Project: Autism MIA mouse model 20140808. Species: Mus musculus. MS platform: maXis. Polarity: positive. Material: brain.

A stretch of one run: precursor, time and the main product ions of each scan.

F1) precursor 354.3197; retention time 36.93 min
115.0550[19%]
131.0859[36%]
150.1559[38%]
184.0750[100%]
213.0351[26%]
217.2291[33%]
239.2302[29%]
263.1529[22%]
264.2709[50%]
265.2742[64%]
272.2393[24%]
286.1396[50%]
290.8918[21%]
296.2715[22%]
304.0607[23%]
312.0879[19%]
313.2918[27%]
313.8608[18%]
314.2837[29%]
320.8569[14%]
320.9103[36%]
331.3087[63%]
332.3103[55%]
336.2862[8%]
349.2963[26%]
349.3335[21%]
350.3079[38%]
351.3060[32%]
352.2085[21%]
352.2645[21%]
354.3178[39%]

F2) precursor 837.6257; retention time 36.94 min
59.0393[18%]
91.0524[18%]
133.0889[21%]
147.1021[16%]
155.0117[23%]
159.1208[17%]
177.1080[16%]
184.0718[100%]
185.0729[24%]
191.1222[16%]
208.1126[18%]
237.1280[17%]
245.1779[15%]
249.8076[15%]
259.1426[16%]
267.1776[17%]
304.1924[19%]
310.1973[18%]
327.2103[19%]
335.2260[17%]
354.2902[15%]
372.2493[17%]
406.8562[17%]
421.2887[16%]
451.2801[16%]
525.2001[15%]
699.5243[44%]
710.4873[16%]
721.6294[17%]
763.4561[15%]
773.1788[15%]
788.5704[15%]
808.7215[19%]
820.5548[15%]
830.5532[16%]
834.5923[22%]

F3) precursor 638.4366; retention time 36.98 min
133.0879[28%]
146.9841[32%]
159.1387[32%]
173.1474[39%]
184.0747[100%]
186.0786[38%]
191.1278[37%]
209.1150[38%]
224.1472[45%]
226.9483[37%]
249.1545[31%]
255.2268[32%]
283.2543[29%]
292.8419[29%]
297.1930[32%]
301.1483[32%]
307.1964[50%]
308.0892[29%]
315.1798[31%]
336.1405[37%]
355.2079[41%]
380.7454[35%]
411.2520[36%]
440.5312[40%]
456.2403[33%]
482.2853[32%]
528.7836[30%]
549.3318[35%]
557.3068[32%]
571.4024[29%]
606.8679[41%]
635.4049[29%]
635.9628[33%]
636.3967[44%]
636.4355[30%]
638.4355[89%]

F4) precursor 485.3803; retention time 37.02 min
113.0821[32%]
135.0749[23%]
173.0771[26%]
200.0596[34%]
215.1328[30%]
223.1271[21%]
262.1377[21%]
313.2552[25%]
341.3151[23%]
342.9334[13%]
343.3165[30%]
420.2159[39%]
482.2589[30%]
482.3081[35%]
483.2867[32%]
483.3289[30%]
483.3861[19%]
483.4911[10%]
485.3786[100%]

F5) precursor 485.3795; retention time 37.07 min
173.0430[22%]
257.1840[29%]
283.9741[28%]
284.9970[19%]
313.2691[23%]
341.3016[47%]
341.3303[39%]
342.3103[28%]
354.1029[27%]
361.2745[27%]
363.1781[19%]
367.3509[26%]
371.1642[25%]
391.8480[33%]
398.9930[16%]
414.2695[11%]
421.2682[30%]
442.2687[22%]
442.3231[19%]
442.9130[13%]
443.1473[21%]
443.4153[18%]
444.2615[27%]
457.8426[29%]
482.3068[31%]
483.2374[26%]
483.2986[27%]
483.4006[43%]
483.8364[40%]
485.3860[100%]

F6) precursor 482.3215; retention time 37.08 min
110.0993[16%]
114.1354[16%]
133.0809[20%]
135.0033[15%]
166.0910[21%]
193.0983[14%]
219.0499[10%]
245.9880[12%]
310.3023[16%]
330.2132[18%]
338.3605[12%]
339.3158[13%]
341.3060[100%]
341.3628[15%]
341.9325[9%]
342.3140[26%]
343.3096[35%]
345.2165[24%]
346.1851[18%]
347.1774[15%]
387.2288[14%]
423.1476[10%]
440.1010[9%]
442.9255[10%]
464.3841[10%]
480.2739[10%]
480.4962[17%]
480.5529[16%]

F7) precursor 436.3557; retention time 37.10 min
124.9990[89%]
126.9797[22%]
158.9606[22%]
182.1019[12%]
184.0712[45%]
189.0059[20%]
196.9666[15%]
211.0055[35%]
211.0806[27%]
246.0443[30%]
254.1351[25%]
265.0077[9%]
283.1171[28%]
297.1415[9%]
318.1095[22%]
328.1065[19%]
329.1230[22%]
344.1360[44%]
345.1501[20%]
346.1557[22%]
358.1483[22%]
360.1667[26%]
361.1727[22%]
372.1573[19%]
374.1882[16%]
386.1365[25%]
389.1252[19%]
404.1569[31%]
405.1534[26%]
406.1667[24%]
418.1520[11%]
419.2404[27%]
420.1671[22%]
426.8906[14%]
434.2040[72%]
436.3570[100%]

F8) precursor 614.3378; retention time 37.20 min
115.1062[19%]
146.9794[33%]
146.9977[17%]
177.1159[18%]
191.1277[19%]
202.1208[20%]
203.1653[14%]
208.1383[21%]
217.1763[18%]
223.0825[18%]
228.9988[19%]
265.1662[18%]
268.1731[17%]
281.0397[20%]
285.1246[16%]
303.1597[25%]
331.2005[19%]
332.3123[20%]
341.3070[22%]
345.2202[29%]
363.1706[14%]
406.9363[15%]
444.2322[18%]
456.6691[18%]
511.2941[19%]
512.2027[17%]
537.3731[17%]
539.2601[19%]
546.3481[100%]
547.3348[48%]
548.3588[17%]
549.3408[20%]
578.3676[15%]
611.3136[20%]
611.4365[15%]
614.3405[16%]

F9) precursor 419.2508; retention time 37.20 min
122.0781[46%]
123.1129[74%]
157.9643[67%]
184.0659[41%]
210.0648[56%]
221.0498[62%]
226.9572[49%]
237.1065[52%]
240.1290[36%]
247.0746[64%]
251.8167[72%]
257.2191[52%]
273.2079[82%]
284.8661[38%]
309.1405[38%]
319.1991[67%]
321.2273[72%]
327.2569[82%]
331.1824[66%]
334.9710[56%]
337.3079[84%]
343.2059[62%]
361.1801[59%]
363.3108[74%]
383.2557[39%]
385.3100[64%]
390.2398[100%]
413.4565[34%]
414.8404[41%]
416.2997[93%]
417.0019[64%]
417.2171[66%]
417.2519[92%]
417.2902[66%]

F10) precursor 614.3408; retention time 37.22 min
129.0968[27%]
134.1128[35%]
146.9824[45%]
147.9852[18%]
161.1288[18%]
164.0013[26%]
239.8146[33%]
252.1637[30%]
259.1679[22%]
269.1408[41%]
278.2197[20%]
294.8627[21%]
302.1424[42%]
335.2037[31%]
341.3014[51%]
342.3000[31%]
366.2234[21%]
375.2628[20%]
399.3026[28%]
410.8402[22%]
437.2229[22%]
487.2834[46%]
487.2959[31%]
512.9586[24%]
545.6971[21%]
546.3574[100%]
546.4453[26%]
547.3456[20%]
548.3367[19%]
550.2682[22%]
578.3575[19%]
603.3695[32%]
604.3615[24%]
604.4837[17%]
612.2082[28%]
614.3330[31%]

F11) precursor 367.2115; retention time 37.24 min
79.8743[18%]
112.0778[23%]
114.0080[7%]
116.1175[18%]
117.1462[18%]
124.9955[15%]
125.0133[32%]
158.1043[23%]
166.9893[16%]
184.0390[26%]
184.0747[21%]
184.1011[8%]
186.0786[17%]
223.2460[14%]
225.9937[23%]
232.0875[9%]
254.1415[20%]
260.8324[4%]
263.2626[11%]
264.2685[39%]
284.2894[17%]
299.1674[18%]
310.1834[11%]
317.8791[17%]
324.3069[15%]
331.1862[14%]
331.7003[25%]
349.2778[14%]
365.1250[20%]
365.1516[16%]
365.2008[13%]
365.2694[37%]
367.2100[100%]

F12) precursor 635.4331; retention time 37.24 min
111.9242[31%]
133.0856[28%]
168.1192[38%]
169.0771[26%]
171.1181[31%]
184.0692[80%]
191.7881[27%]
201.1299[33%]
208.1327[26%]
213.1397[30%]
226.9543[26%]
242.0929[29%]
259.1715[28%]
267.8380[38%]
297.1725[31%]
302.1878[46%]
309.2805[28%]
322.9619[36%]
379.1678[34%]
413.1656[30%]
417.9935[36%]
424.7488[27%]
431.9218[28%]
447.3141[31%]
481.1157[26%]
484.2349[29%]
504.2819[26%]
523.2516[27%]
524.3638[45%]
525.3669[27%]
546.5716[26%]
592.3773[37%]
633.3838[37%]
633.4058[46%]
633.4233[37%]
635.4319[100%]

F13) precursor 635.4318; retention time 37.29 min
53.9660[18%]
164.9936[23%]
173.1190[20%]
184.0782[52%]
191.1262[22%]
193.2117[18%]
194.1249[21%]
224.1471[26%]
245.1686[17%]
249.1638[20%]
258.1002[18%]
281.2665[20%]
282.8495[20%]
286.6882[18%]
309.2070[29%]
311.2770[18%]
320.1948[19%]
336.7240[23%]
341.3074[41%]
365.1439[17%]
411.7804[20%]
441.3369[17%]
450.1446[22%]
489.4163[26%]
506.8348[17%]
512.3019[22%]
519.8321[17%]
546.3531[27%]
546.3948[26%]
551.3609[21%]
554.7981[20%]
590.9987[17%]
600.3799[19%]
632.4473[17%]
633.4071[18%]
635.4284[100%]

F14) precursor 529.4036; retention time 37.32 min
119.9107[38%]
124.9467[26%]
142.9469[34%]
159.0359[32%]
167.9762[24%]
184.0776[100%]
185.0788[23%]
185.9946[31%]
186.0780[42%]
209.1122[29%]
222.9105[28%]
240.9434[27%]
243.1244[42%]
296.1930[30%]
297.1212[32%]
299.1503[21%]
301.9080[23%]
343.3168[19%]
344.1610[24%]
351.2317[27%]
358.3104[39%]
391.3193[58%]
410.2648[25%]
417.7620[23%]
435.3257[25%]
457.0733[24%]
459.3378[27%]
462.8219[21%]
477.2549[28%]
484.2964[22%]
525.3372[21%]
526.2826[50%]
527.2810[25%]
527.3635[20%]
527.4404[21%]
529.4044[73%]

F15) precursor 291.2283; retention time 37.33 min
139.9272[18%]
152.9958[32%]
167.8977[14%]
228.1153[40%]
275.1609[12%]
285.9449[11%]
289.1786[26%]
289.2361[22%]
289.2936[26%]
291.2275[100%]

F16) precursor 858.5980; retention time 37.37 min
132.0898[34%]
159.1413[36%]
161.1303[34%]
164.0348[35%]
166.0683[29%]
184.0739[37%]
189.1374[46%]
219.1591[35%]
251.1927[38%]
284.0182[35%]
287.2612[31%]
294.1878[36%]
301.1486[32%]
321.1708[33%]
322.2015[31%]
335.8857[39%]
403.2470[32%]
415.2543[38%]
422.9439[43%]
435.1849[31%]
466.3753[32%]
491.3191[30%]
552.5015[31%]
577.4794[36%]
653.5403[67%]
666.4736[64%]
672.5163[33%]
673.5123[46%]
674.5058[41%]
754.5447[54%]
755.5604[39%]
813.9788[35%]
856.2398[35%]
856.5637[43%]
856.6003[100%]
858.5977[61%]

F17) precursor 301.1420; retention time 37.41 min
83.0799[38%]
122.0608[55%]
155.9914[33%]
191.1280[35%]
209.1928[50%]
212.2344[80%]
214.8474[41%]
223.1037[56%]
252.8721[57%]
260.3191[57%]
281.1902[46%]
282.1479[43%]
298.9442[28%]
299.1608[100%]

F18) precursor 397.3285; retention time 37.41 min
145.0971[31%]
147.1064[31%]
148.0751[31%]
149.0931[33%]
180.9608[32%]
184.0878[15%]
196.9362[48%]
198.1127[26%]
201.0765[11%]
213.9506[30%]
220.0048[27%]
229.0563[32%]
259.9983[22%]
262.9017[31%]
264.2543[25%]
270.9714[42%]
278.3232[12%]
292.2911[5%]
299.0198[23%]
306.2946[23%]
309.2668[29%]
311.2878[22%]
314.2101[31%]
319.3275[23%]
320.3019[10%]
329.1992[27%]
337.2262[22%]
357.1447[33%]
375.1212[5%]
379.3231[41%]
381.3034[23%]
395.2095[30%]
395.3360[27%]
395.3676[31%]
397.3251[100%]

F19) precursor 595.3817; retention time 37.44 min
124.9355[28%]
155.1381[22%]
181.1185[25%]
184.0742[21%]
186.1139[28%]
198.9783[26%]
205.1372[27%]
208.0046[17%]
227.2001[24%]
233.1642[26%]
284.8698[18%]
319.1816[23%]
319.2349[17%]
323.1049[24%]
339.3088[17%]
340.3609[31%]
361.7475[30%]
413.3234[25%]
426.2748[22%]
428.9022[18%]
449.0865[22%]
483.7669[19%]
507.2424[24%]
509.2822[31%]
515.2950[19%]
525.3508[27%]
526.2809[26%]
592.2904[17%]
592.3387[22%]
592.3925[32%]
593.2296[28%]
593.4214[20%]
593.6122[19%]
593.7915[20%]
593.8448[26%]
595.3853[100%]

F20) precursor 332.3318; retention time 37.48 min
47.9775[5%]
139.0155[35%]
200.1323[38%]
206.8576[5%]
218.9818[20%]
240.2611[45%]
271.1702[44%]
282.9325[32%]
313.2722[37%]
315.1544[23%]
330.1982[11%]
332.3329[100%]

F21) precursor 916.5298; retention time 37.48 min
146.9846[74%]
175.0969[34%]
190.1472[33%]
198.0253[35%]
258.1315[40%]
275.1830[32%]
277.1757[44%]
323.1827[41%]
332.9319[33%]
346.2253[33%]
347.7216[31%]
413.9937[41%]
429.2141[31%]
438.7748[42%]
465.4166[32%]
477.9837[48%]
544.7077[50%]
546.3704[31%]
560.5001[44%]
569.3589[35%]
575.5133[38%]
597.4736[47%]
624.5148[33%]
639.1948[33%]
719.4715[31%]
721.4916[65%]
752.5169[39%]
775.1967[32%]
780.5620[100%]
781.5516[33%]
783.6404[33%]
785.5731[31%]
789.5798[32%]
789.9655[31%]
810.4851[32%]
848.5398[36%]

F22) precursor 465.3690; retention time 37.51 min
61.9263[29%]
199.1632[49%]
242.9720[39%]
245.1278[35%]
254.1411[52%]
259.1295[17%]
263.1945[47%]
267.0733[52%]
284.0878[48%]
300.8856[60%]
310.3300[49%]
346.8215[45%]
352.9250[65%]
439.3126[64%]
462.4019[30%]
463.2318[53%]
463.2703[58%]
463.3294[44%]
463.7969[49%]
465.3676[100%]

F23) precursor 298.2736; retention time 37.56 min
100.9584[38%]
107.1030[38%]
111.9410[36%]
137.1326[33%]
138.1404[38%]
161.9909[48%]
207.1098[43%]
245.8697[44%]
247.2404[31%]
250.2479[25%]
251.1988[42%]
257.1874[46%]
278.2522[72%]
280.2537[38%]
281.2509[36%]
296.1553[31%]
298.2699[100%]

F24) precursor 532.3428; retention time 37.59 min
92.0360[18%]
93.0671[19%]
113.0546[19%]
135.0011[19%]
135.1097[14%]
143.9829[24%]
146.0927[18%]
147.1160[18%]
151.1091[17%]
199.0905[16%]
203.1796[15%]
210.1687[18%]
229.1223[17%]
233.0792[14%]
317.2980[19%]
319.9138[14%]
331.1766[19%]
332.1785[15%]
342.8342[16%]
361.2673[16%]
391.3215[55%]
392.3366[17%]
393.3179[26%]
411.2158[23%]
422.2527[15%]
445.3187[14%]
464.5216[17%]
471.2789[14%]
529.3554[16%]
529.4099[16%]
529.4689[17%]
530.2405[16%]
532.3483[100%]

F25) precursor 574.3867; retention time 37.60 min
95.0787[29%]
116.9762[43%]
118.0713[31%]
123.0888[39%]
150.0877[43%]
167.9801[64%]
184.0716[31%]
215.1446[56%]
219.1678[25%]
219.2119[26%]
241.1008[50%]
258.0619[44%]
265.1146[44%]
278.2865[44%]
308.0927[30%]
308.7458[39%]
328.1751[27%]
331.0017[42%]
337.1950[34%]
379.2569[29%]
388.2785[48%]
390.8689[44%]
399.7484[32%]
405.2336[33%]
437.3692[41%]
439.2717[26%]
447.9326[47%]
498.1963[33%]
511.9601[37%]
515.2574[74%]
515.3198[39%]
532.2875[31%]
556.3777[36%]
557.3915[32%]
571.3455[32%]
574.3851[100%]

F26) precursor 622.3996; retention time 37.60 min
102.0864[32%]
124.9955[33%]
135.0080[39%]
146.1288[36%]
146.9761[35%]
177.1134[42%]
184.0708[100%]
184.0955[35%]
233.1703[34%]
254.1478[33%]
264.2864[33%]
311.2876[38%]
312.2918[42%]
325.2100[41%]
340.3792[29%]
352.9143[26%]
369.1637[32%]
413.7965[36%]
425.2408[25%]
438.7717[31%]
439.3009[26%]
449.1749[33%]
494.2983[32%]
534.7079[35%]
548.3350[29%]
555.3089[30%]
561.3088[29%]
562.4495[32%]
563.3317[34%]
586.3818[34%]
606.8434[26%]
619.3923[35%]
619.4459[99%]
620.3981[86%]
620.4492[30%]
622.4023[58%]

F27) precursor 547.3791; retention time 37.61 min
104.1054[22%]
199.0962[17%]
206.0467[23%]
215.0859[19%]
292.0836[19%]
292.1481[11%]
308.1067[26%]
330.8426[13%]
335.1642[15%]
341.3166[16%]
399.2714[19%]
436.8578[20%]
438.2845[32%]
465.2462[24%]
481.3644[15%]
483.4083[14%]
497.3933[26%]
498.2540[11%]
499.4176[24%]
504.3088[24%]
539.4313[11%]
540.6651[18%]
541.8494[30%]
544.3193[17%]
545.3172[18%]
545.3597[11%]
545.4426[21%]
545.5030[13%]
547.3849[100%]

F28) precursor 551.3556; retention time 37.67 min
127.0379[13%]
137.0417[14%]
155.0661[20%]
160.0705[17%]
162.1274[24%]
184.0680[17%]
184.1036[15%]
198.9781[19%]
201.1015[24%]
208.0063[23%]
226.0175[15%]
249.0444[17%]
270.2676[18%]
287.1427[16%]
311.2031[16%]
391.3162[14%]
413.2462[15%]
414.3018[15%]
434.8730[18%]
450.1401[18%]
463.2107[16%]
481.2636[15%]
491.0185[24%]
494.2586[15%]
495.2753[14%]
503.3888[18%]
511.2806[13%]
511.3210[18%]
545.1077[15%]
548.3239[18%]
548.3343[13%]
548.3515[18%]
548.3840[17%]
549.3762[30%]
549.6064[17%]
551.3545[100%]

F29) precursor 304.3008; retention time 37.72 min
122.1046[15%]
127.8528[10%]
212.2322[16%]
213.2316[26%]
215.0454[14%]
235.1328[9%]
239.8723[14%]
243.2886[7%]
249.9900[2%]
278.8739[14%]
301.1344[9%]
301.8664[9%]
302.0703[8%]
302.1475[11%]
302.2811[13%]
304.2998[100%]

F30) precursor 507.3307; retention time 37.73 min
155.0662[21%]
161.8036[15%]
185.0379[25%]
199.0540[21%]
200.1018[25%]
216.0555[19%]
233.0488[24%]
255.1029[27%]
264.2683[22%]
287.1328[23%]
347.7039[16%]
360.8553[24%]
379.8922[21%]
415.7767[25%]
421.2276[19%]
429.2686[22%]
439.2174[16%]
443.7715[14%]
462.2614[18%]
465.3422[19%]
466.3662[16%]
474.4656[18%]
475.3038[20%]
477.2243[18%]
488.3216[17%]
492.4828[25%]
503.3357[26%]
504.3023[24%]
504.3768[19%]
504.4203[15%]
505.2021[24%]
505.3229[43%]
505.4212[23%]
505.7968[24%]
507.3321[100%]

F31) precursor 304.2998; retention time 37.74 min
77.0667[2%]
84.9481[9%]
91.0486[10%]
136.9861[10%]
159.0209[16%]
178.1072[12%]
212.2332[12%]
212.2453[14%]
228.1963[8%]
241.1102[12%]
264.2930[13%]
276.1710[7%]
289.1920[6%]
302.2675[10%]
304.3004[100%]

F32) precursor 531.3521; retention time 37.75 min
144.9581[23%]
153.0524[18%]
177.1082[29%]
193.1317[25%]
252.8752[10%]
293.2266[35%]
317.2733[16%]
355.8267[19%]
358.3066[17%]
390.8376[25%]
391.3176[24%]
392.3052[16%]
412.7941[33%]
420.9178[19%]
431.3602[22%]
473.3015[19%]
504.2911[22%]
514.3343[22%]
515.3403[20%]
521.5476[13%]
527.6733[13%]
529.2824[20%]
529.3646[23%]
529.3751[38%]
529.4050[97%]
529.4654[18%]
531.3453[100%]

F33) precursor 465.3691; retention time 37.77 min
111.0444[32%]
148.0772[29%]
156.0705[36%]
171.0659[22%]
176.0298[31%]
185.9808[27%]
199.0959[17%]
227.1923[19%]
362.8521[17%]
399.2419[23%]
400.2449[18%]
423.3192[23%]
435.3291[20%]
446.4139[23%]
456.8685[17%]
460.0490[26%]
462.2267[29%]
462.2994[24%]
463.2533[16%]
463.3000[93%]
463.3504[25%]
463.7828[34%]
465.3719[100%]

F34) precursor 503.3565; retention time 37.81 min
95.0902[13%]
114.8524[18%]
115.0864[16%]
135.0610[22%]
140.9614[19%]
164.0039[19%]
185.0924[21%]
194.9953[18%]
198.1683[14%]
209.0659[14%]
226.9421[16%]
237.0912[21%]
251.1166[18%]
253.0962[15%]
264.2538[13%]
266.0995[15%]
278.7475[20%]
294.9414[20%]
338.8141[18%]
340.0707[21%]
341.2708[13%]
341.3172[28%]
346.1369[16%]
407.1568[14%]
438.8296[15%]
443.2310[15%]
446.3259[14%]
454.6612[23%]
461.2701[23%]
462.2610[31%]
463.2748[18%]
475.3070[18%]
485.3552[18%]
501.3373[18%]
501.3825[14%]
503.3563[100%]

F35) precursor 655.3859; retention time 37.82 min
117.0966[21%]
124.9976[19%]
133.0832[25%]
183.1148[21%]
184.0742[56%]
223.1448[23%]
223.8107[22%]
225.1275[19%]
263.1237[24%]
272.8497[23%]
273.1684[27%]
282.8426[23%]
293.6895[24%]
306.8720[22%]
313.1811[30%]
318.3363[31%]
354.8966[26%]
359.7831[35%]
381.9099[31%]
382.7069[25%]
415.9345[23%]
429.4084[32%]
443.2519[19%]
447.2548[24%]
474.6818[24%]
508.3531[29%]
546.7896[28%]
560.5156[37%]
576.8812[24%]
610.0112[23%]
631.0674[28%]
651.3740[29%]
652.5417[25%]
653.3817[20%]
653.4420[32%]
655.3808[100%]

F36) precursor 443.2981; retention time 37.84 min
106.9486[14%]
174.1328[26%]
193.1175[19%]
197.0753[24%]
248.0255[22%]
253.0804[17%]
309.2592[27%]
315.1936[13%]
345.2385[18%]
386.3527[18%]
386.4699[22%]
391.9463[17%]
400.2450[17%]
413.3632[21%]
430.4019[3%]
439.5045[12%]
441.3031[26%]
441.3349[16%]
441.3602[46%]
441.4159[16%]
443.2929[100%]

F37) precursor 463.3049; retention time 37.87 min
131.0857[91%]
132.0733[93%]
171.0683[63%]
186.1026[78%]
199.0844[89%]
201.1012[74%]
215.0945[63%]
222.8980[96%]
227.1875[100%]
285.1040[59%]
292.9841[24%]
314.9214[61%]
337.1649[85%]
359.8429[61%]
389.2420[91%]
394.2560[61%]
395.2556[67%]
395.2872[80%]
395.3188[78%]
396.2722[72%]
415.8041[13%]
417.1270[65%]
434.0227[13%]
456.1967[70%]
459.9205[85%]
460.2318[78%]
460.2660[74%]
460.3044[98%]
460.8250[52%]

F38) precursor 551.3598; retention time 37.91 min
105.1114[10%]
106.9057[11%]
110.8666[14%]
128.1454[12%]
147.0100[15%]
155.0664[10%]
184.0730[26%]
199.0974[10%]
218.0742[11%]
268.2647[12%]
270.2860[23%]
276.9284[14%]
287.1534[24%]
306.0059[11%]
311.3019[13%]
313.1817[11%]
319.1996[12%]
326.3049[12%]
341.3046[15%]
342.3080[15%]
354.9759[10%]
369.8406[11%]
416.3572[16%]
420.1921[13%]
425.2128[12%]
482.3251[10%]
489.2787[15%]
489.2858[15%]
490.2762[15%]
491.3103[12%]
506.2894[18%]
547.3581[24%]
548.3608[54%]
549.3115[14%]
549.3607[19%]
551.3549[100%]

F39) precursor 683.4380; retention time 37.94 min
104.1165[18%]
104.1201[21%]
147.0052[23%]
161.1167[20%]
195.1100[17%]
200.1219[17%]
202.1184[22%]
205.1403[17%]
213.1114[22%]
263.1921[18%]
295.2223[20%]
301.9775[20%]
336.8742[19%]
341.3158[17%]
346.2192[20%]
346.8855[18%]
411.2688[19%]
434.7455[23%]
481.7971[22%]
487.2769[57%]
488.2810[18%]
489.2675[22%]
496.3258[24%]
505.2924[18%]
510.3244[22%]
546.3449[65%]
547.3630[33%]
562.3842[21%]
583.8766[21%]
599.1878[18%]
614.3452[18%]
646.7504[19%]
647.3726[18%]
680.9568[18%]
681.5687[19%]
683.4327[100%]

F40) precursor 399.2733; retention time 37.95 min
124.9976[10%]
143.0300[17%]
161.1794[5%]
181.1558[11%]
184.0767[17%]
184.1441[20%]
215.1648[10%]
237.1524[6%]
246.0316[10%]
311.2907[10%]
313.1741[15%]
322.0474[4%]
326.2145[11%]
357.2003[7%]
358.1631[6%]
378.7920[20%]
379.2914[8%]
379.3456[17%]
395.4855[6%]
397.3238[21%]
399.2711[100%]
